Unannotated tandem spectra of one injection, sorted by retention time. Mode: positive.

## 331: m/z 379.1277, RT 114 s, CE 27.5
91.9509;60|96.8988;32|160.0763;100|233.1541;35
256.2540;42|309.1715;91

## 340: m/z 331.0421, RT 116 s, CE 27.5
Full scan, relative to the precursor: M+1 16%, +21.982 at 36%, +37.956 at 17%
71.0458;22|91.9496;100|103.9990;24|117.9518;21
224.9812;28|225.0543;50|243.0649;44|287.0560;63
305.0667;44

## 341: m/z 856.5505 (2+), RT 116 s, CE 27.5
132.0836;18|133.0860;100|177.1129;34|192.1737;23
204.8526;24|227.9511;24|234.4843;26|270.8726;25
307.2633;65|313.8636;35|1397.6116;44|1534.2416;43

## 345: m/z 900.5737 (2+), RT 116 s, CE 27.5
131.0710;24|133.0860;100|133.5452;22|151.3320;23
206.0116;30|262.4710;31|287.8540;31|292.6089;34
295.8721;35|307.2659;34|346.3824;36|635.9297;39
820.9297;48|1360.9268;48

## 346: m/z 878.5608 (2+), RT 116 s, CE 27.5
121.7968;21|130.1172;21|133.0859;100|141.4085;27
155.6801;27|180.0932;28|199.5386;35|307.2642;96
307.3002;45|351.7914;39|620.2128;41|865.8689;56
995.8448;51|1215.1930;46|1510.8031;50|1660.8348;51

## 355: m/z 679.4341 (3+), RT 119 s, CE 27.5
277.3543;2|538.1488;3|576.8152;3|679.4415;100

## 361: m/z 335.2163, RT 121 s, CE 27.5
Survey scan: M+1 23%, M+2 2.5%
91.9529;2|335.2202;100

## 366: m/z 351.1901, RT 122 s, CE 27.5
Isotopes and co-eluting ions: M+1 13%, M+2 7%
79.0425;55|91.9521;100|235.0392;98|263.0354;81
307.0214;100

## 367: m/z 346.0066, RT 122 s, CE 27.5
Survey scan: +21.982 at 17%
84.9163;25|89.9964;24|91.9521;37|169.0956;23
291.9754;31|302.0323;100|305.8926;25|307.2218;26

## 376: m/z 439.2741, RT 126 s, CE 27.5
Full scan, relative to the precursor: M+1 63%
219.1750;100|221.1114;31|439.2793;11

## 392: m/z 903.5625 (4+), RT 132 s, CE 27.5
309.2804;100|317.3801;46|361.5601;52|509.0547;93
630.6995;51|865.9308;71|874.7238;50|1060.5756;51
1405.5775;49|1595.0886;79

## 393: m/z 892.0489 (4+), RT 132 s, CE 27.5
246.4454;46|298.7912;63|307.2640;96|309.2794;68
417.0714;61|427.7966;62|1755.6405;72|1864.0000;90
1878.0974;100|2128.6963;86

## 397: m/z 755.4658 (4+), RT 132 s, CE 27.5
207.6706;10|219.2052;8|235.0618;10|328.6508;10
335.1797;11|366.6759;14|392.1020;11|730.6226;11
755.4721;100|900.6567;14|2644.6282;15

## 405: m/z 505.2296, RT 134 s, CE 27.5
77.8997;38|91.9494;100|91.9546;62|103.9397;34
107.0363;39|146.9824;67|346.7893;43

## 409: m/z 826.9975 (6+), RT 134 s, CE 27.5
406.8913;27|431.2239;38|490.2937;100|526.7980;27
602.3793;30|1630.0953;42

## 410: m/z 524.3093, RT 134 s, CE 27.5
86.0967;100|91.9492;41|91.9539;43|104.1073;58
184.0740;75|250.7705;36|282.0273;33|338.0694;35

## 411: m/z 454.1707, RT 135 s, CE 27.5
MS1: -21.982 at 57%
57.9692;9|73.0343;9|87.0777;10|91.9479;11
91.9528;18|207.9752;9|258.9187;10|357.2113;11
454.1758;100

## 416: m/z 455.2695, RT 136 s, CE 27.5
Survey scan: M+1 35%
120.0813;24|219.1752;100|237.1063;18|455.2741;9

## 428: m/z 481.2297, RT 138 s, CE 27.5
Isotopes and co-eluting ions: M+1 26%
63.9425;14|91.9515;54|104.1070;28|146.9821;70
184.0740;41|185.0778;20|481.2353;100

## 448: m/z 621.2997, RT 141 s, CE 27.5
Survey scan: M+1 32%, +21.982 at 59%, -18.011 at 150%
91.9494;27|91.9545;19|98.9849;17|155.9344;14
189.1647;31|203.1808;19|235.1736;15|261.0370;25
269.2269;100|287.2375;64|361.2756;78|363.3356;16

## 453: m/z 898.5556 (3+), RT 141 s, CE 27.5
272.8024;37|283.1749;47|296.8867;37|307.2638;94
309.2797;100|329.9178;54|766.9781;59|797.6036;61
1532.4861;72|1700.5717;74

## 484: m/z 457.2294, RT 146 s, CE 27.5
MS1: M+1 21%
51.0487;3|91.9476;4|91.9527;9|97.1017;5
123.1508;4|146.9823;50|150.0496;4|182.8297;4
201.7615;4|311.2582;28|413.2066;4|457.2343;100

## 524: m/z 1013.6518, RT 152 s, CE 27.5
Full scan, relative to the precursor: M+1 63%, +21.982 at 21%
104.1073;26|184.0739;100|494.3255;15|520.3417;5

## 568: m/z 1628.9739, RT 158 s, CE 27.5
133.4651;7|152.6974;8|201.6750;9|204.8295;9
235.8414;10|274.6636;12|275.9358;10|387.4579;10
483.2475;74|507.2495;100|514.6725;14|542.3231;52
566.3221;52|739.4313;13|899.6686;13

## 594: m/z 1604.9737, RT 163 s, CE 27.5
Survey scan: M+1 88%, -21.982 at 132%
179.4812;4|245.7276;6|352.1661;5|372.1292;6
379.5374;5|418.0530;5|483.2501;100|507.2512;55
542.3246;71|566.3253;28|871.5175;6

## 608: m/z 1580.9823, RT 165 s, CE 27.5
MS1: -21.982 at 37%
146.9818;6|483.2501;100|484.2538;30|542.3237;70
543.3268;23

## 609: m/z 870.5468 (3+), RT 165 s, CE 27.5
195.1225;6|219.1238;5|221.1394;4|239.1494;9
243.1239;5|283.1762;9|283.2646;7|287.1508;5
307.2643;13|309.2796;100|310.2832;27|327.2022;6
371.2303;6|375.2033;6|415.2566;7|419.2308;4
459.2830;4|463.2572;5

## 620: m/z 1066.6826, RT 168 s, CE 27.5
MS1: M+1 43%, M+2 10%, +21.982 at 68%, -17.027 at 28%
86.0966;4|89.0599;4|104.1073;32|184.0740;100
185.0776;11|520.3419;9|521.3458;9

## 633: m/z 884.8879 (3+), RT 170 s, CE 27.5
239.1499;6|283.1761;7|307.2650;6|309.2797;100
310.2830;19|327.2021;5|371.2302;5|375.2029;5
415.2555;4

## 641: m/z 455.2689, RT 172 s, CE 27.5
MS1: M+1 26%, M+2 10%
85.0525;31|90.0377;6|119.0735;5|120.0813;36
146.0605;17|152.0533;20|163.1128;5|175.0869;7
176.0958;5|186.0927;4|189.1030;15|203.1186;53
235.0908;93|236.0985;76|237.1070;8|343.1472;7
399.2114;100|455.2745;7

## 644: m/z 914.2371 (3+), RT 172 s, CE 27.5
239.1499;7|283.1762;9|307.2647;7|309.2796;100
310.2836;14|327.2012;6|371.2285;6|375.2034;5
419.2301;5

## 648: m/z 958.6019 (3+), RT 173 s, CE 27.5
221.1391;5|239.1498;4|283.1764;5|307.2636;9
309.2798;100|310.2833;23|327.2032;6|371.2296;5
415.2554;6|419.2312;4

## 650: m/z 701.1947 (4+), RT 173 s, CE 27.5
201.8028;7|254.6450;7|283.2655;18|309.2794;100
310.2834;23|350.6567;9|909.3619;11|968.3608;12
1536.9240;11

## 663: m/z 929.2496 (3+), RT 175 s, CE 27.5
239.1495;4|283.1768;6|309.2796;100|310.2829;24
327.2035;5

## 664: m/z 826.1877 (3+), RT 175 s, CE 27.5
175.0966;5|177.1127;24|239.1485;8|243.1234;4
283.1760;7|283.2643;7|287.1507;4|307.2643;7
309.2796;100|310.2836;16|327.2026;7|331.1772;4
371.2302;6

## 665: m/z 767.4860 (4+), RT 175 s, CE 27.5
239.1498;7|243.1229;4|283.1764;8|283.2643;7
287.1497;5|309.2797;100|310.2837;19|327.2035;5
371.2301;6|415.2560;4

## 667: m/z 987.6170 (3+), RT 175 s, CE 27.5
309.2796;100|310.2834;16|327.2028;6

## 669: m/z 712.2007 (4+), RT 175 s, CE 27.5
239.1502;12|245.2263;5|283.1772;7|283.2643;17
307.2646;14|309.2796;100|310.2827;19|327.2020;9
331.1745;5|347.3027;5|503.3147;7|919.0848;6
1310.7362;6

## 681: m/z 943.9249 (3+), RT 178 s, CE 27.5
283.1767;6|309.2796;100|310.2829;23|327.2022;5

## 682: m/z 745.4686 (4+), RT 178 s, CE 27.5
221.1385;5|239.1493;5|283.1753;8|283.2628;6
309.2798;100|310.2833;20|327.1991;6|371.2310;6

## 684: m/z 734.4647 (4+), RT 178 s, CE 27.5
239.1506;6|283.1748;7|283.2645;11|309.2796;100
310.2827;27|327.2014;6|415.2531;5

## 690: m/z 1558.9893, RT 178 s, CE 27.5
146.9817;25|170.7215;4|313.2756;10|366.2655;6
368.5718;7|402.9556;7|459.2510;77|471.8097;7
497.3542;7|509.2661;46|518.3235;100|519.3387;9
568.3339;32|604.6487;8|704.5167;7|1106.6559;8

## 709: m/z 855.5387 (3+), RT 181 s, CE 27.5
177.1128;19|239.1497;7|283.1756;7|309.2796;100
310.2830;17|327.2018;6|371.2278;4|375.2018;4

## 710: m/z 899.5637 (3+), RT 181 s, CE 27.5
239.1493;4|283.1762;5|309.2795;100|310.2829;16
327.2017;6|371.2287;5

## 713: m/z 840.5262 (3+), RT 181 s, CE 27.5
175.0969;4|177.1126;21|239.1485;6|283.1757;8
309.2795;100|310.2823;9|327.2034;5|371.2283;5
375.2029;4

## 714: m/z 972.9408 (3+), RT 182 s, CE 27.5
221.1386;4|239.1493;5|283.1760;6|309.2796;100
310.2833;14|327.2029;5|371.2285;4

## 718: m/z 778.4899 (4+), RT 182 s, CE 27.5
283.1776;5|309.2797;100|310.2828;20|327.2046;4
415.2574;4

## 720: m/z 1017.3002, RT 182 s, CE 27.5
104.1073;19|184.0740;100|496.3412;13|522.3572;4

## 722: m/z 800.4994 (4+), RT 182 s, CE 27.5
221.1389;6|283.1767;7|309.2793;100|310.2833;18
327.2022;5|371.2291;5|419.2320;5|2492.6157;5

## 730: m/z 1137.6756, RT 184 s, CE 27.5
91.9518;96|104.1076;100|458.8425;45|646.0943;48

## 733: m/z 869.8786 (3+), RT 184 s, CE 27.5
239.1490;5|283.1753;7|307.2638;16|309.2795;100
310.2820;10|327.2019;7|371.2280;4|375.2020;4

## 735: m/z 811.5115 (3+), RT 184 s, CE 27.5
177.1128;19|239.1489;6|283.1762;7|283.2640;5
287.1497;4|309.2796;100|310.2825;17|327.2022;6

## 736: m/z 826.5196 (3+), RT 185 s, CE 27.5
177.1127;19|239.1491;7|283.1758;7|283.2632;7
287.1492;5|307.2639;11|308.2677;5|309.2796;100
310.2830;24|327.2003;6|331.1760;6|419.2297;5

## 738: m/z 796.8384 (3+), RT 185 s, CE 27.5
175.0966;5|177.1126;17|195.1230;4|199.0968;6
239.1497;7|243.1230;5|283.1760;7|283.2637;7
287.1503;5|309.2795;100|310.2824;20|327.2029;6
331.1756;6|415.2551;4|463.2556;4

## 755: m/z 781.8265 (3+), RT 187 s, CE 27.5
175.0966;5|177.1129;25|195.1221;5|239.1489;9
283.1763;6|283.2634;8|287.1501;6|307.2638;25
309.2795;100|310.2833;10|327.2030;4|365.8496;5
375.2024;6|494.3383;4|495.7954;5|507.2822;5
1920.9240;5

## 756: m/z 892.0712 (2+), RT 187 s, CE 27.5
133.0864;99|137.0590;11|177.1124;29|239.1501;10
243.1242;12|283.1757;11|283.2646;14|289.2554;8
307.2638;100|308.2679;19|309.2793;43|310.2842;8
388.2200;10|397.9759;9|519.6028;9|541.1481;9
771.7299;12|1376.8866;13

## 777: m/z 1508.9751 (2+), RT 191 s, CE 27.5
459.2497;52|510.3590;4|518.3235;100|1013.6570;13

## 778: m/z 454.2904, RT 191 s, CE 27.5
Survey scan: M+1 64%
62.0605;17|155.0108;6|282.2806;6|313.2745;100

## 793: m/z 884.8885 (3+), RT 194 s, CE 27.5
283.1755;6|309.2795;100|310.2830;17|327.2020;5

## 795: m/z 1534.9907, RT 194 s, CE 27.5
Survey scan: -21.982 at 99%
146.9829;8|200.4368;4|220.2568;5|273.5493;4
318.3713;5|459.2494;100|485.2661;53|510.3589;5
518.3240;97|544.3408;41|564.5563;4|961.0128;5

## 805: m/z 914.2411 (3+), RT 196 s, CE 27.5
283.1769;6|307.2632;7|309.2796;100|310.2818;13
327.2025;4|371.2286;4

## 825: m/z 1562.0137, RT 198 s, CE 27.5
146.9821;11|241.8826;4|321.1466;4|419.7686;5
459.2508;50|460.2536;20|485.2650;100|486.2663;39
518.3235;50|519.3295;18|544.3394;87|544.9875;5
545.3413;33|580.7773;7|635.3395;5|915.5035;6
918.4374;7|1433.4579;8

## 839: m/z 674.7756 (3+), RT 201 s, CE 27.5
177.1128;19|184.0737;10|283.2637;16|309.2798;100
310.2836;21

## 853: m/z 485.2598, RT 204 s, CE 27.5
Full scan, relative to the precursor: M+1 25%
53.9181;5|91.9500;8|135.1175;3|146.9823;50
187.8213;2|339.2904;27|440.0642;2|441.2388;3
485.2656;100

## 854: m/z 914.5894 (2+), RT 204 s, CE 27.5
133.0864;43|177.1127;13|309.2796;100|310.2830;17

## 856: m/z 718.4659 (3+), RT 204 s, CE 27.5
177.1127;14|309.2795;100|310.2828;20

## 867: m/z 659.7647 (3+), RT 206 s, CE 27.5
177.1127;15|283.2651;5|309.2796;100|310.2830;10

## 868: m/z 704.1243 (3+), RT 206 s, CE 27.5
177.1128;13|283.1768;4|309.2797;100|310.2834;18

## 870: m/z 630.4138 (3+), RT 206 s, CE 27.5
133.0864;53|153.8871;6|177.1123;10|183.2201;6
190.8011;7|191.6847;7|199.0965;7|309.2802;100
310.2823;13|795.0186;12|1272.1753;12

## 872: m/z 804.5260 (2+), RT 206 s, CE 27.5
111.0438;6|113.0595;6|131.0709;7|133.0863;100
137.0600;7|155.0707;8|175.0963;6|177.1127;28
195.1229;4|221.1393;5|239.1498;7|243.1232;5
283.1750;7|287.1498;6|309.2795;93|310.2838;6
327.2029;6|375.2024;6

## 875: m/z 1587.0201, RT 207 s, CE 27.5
117.2015;9|129.9342;7|130.8095;8|146.2673;9
168.4025;9|174.9679;10|256.4972;10|293.4303;13
347.9599;12|366.5251;14|384.8144;13|485.2661;100
486.2730;26|544.3412;61|545.3439;22|704.5350;16
1021.8711;18

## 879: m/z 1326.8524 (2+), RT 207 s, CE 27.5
182.3385;14|192.4519;16|256.5395;20|273.7881;20
363.7187;24|485.2663;100|544.3394;73|545.3433;32
1025.0320;30

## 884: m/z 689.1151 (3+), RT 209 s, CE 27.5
177.1130;13|283.1755;5|309.2797;100|310.2842;10

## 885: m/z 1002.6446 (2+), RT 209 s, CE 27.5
177.1132;9|309.2797;100

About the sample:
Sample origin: Mus musculus
Acquired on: Thermo Q Exactive Orbitrap
Study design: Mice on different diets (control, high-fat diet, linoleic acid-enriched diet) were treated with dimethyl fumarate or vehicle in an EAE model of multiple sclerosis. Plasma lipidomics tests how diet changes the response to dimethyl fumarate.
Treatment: dimethyl fumarate
Material: blood plasma
Medium: linoleic acid-enriched diet
Run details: chromatography: Reversed phase; Thermo Acclaim C30 (150 x 2.1mm,3um); sample source: Plasma
Dataset: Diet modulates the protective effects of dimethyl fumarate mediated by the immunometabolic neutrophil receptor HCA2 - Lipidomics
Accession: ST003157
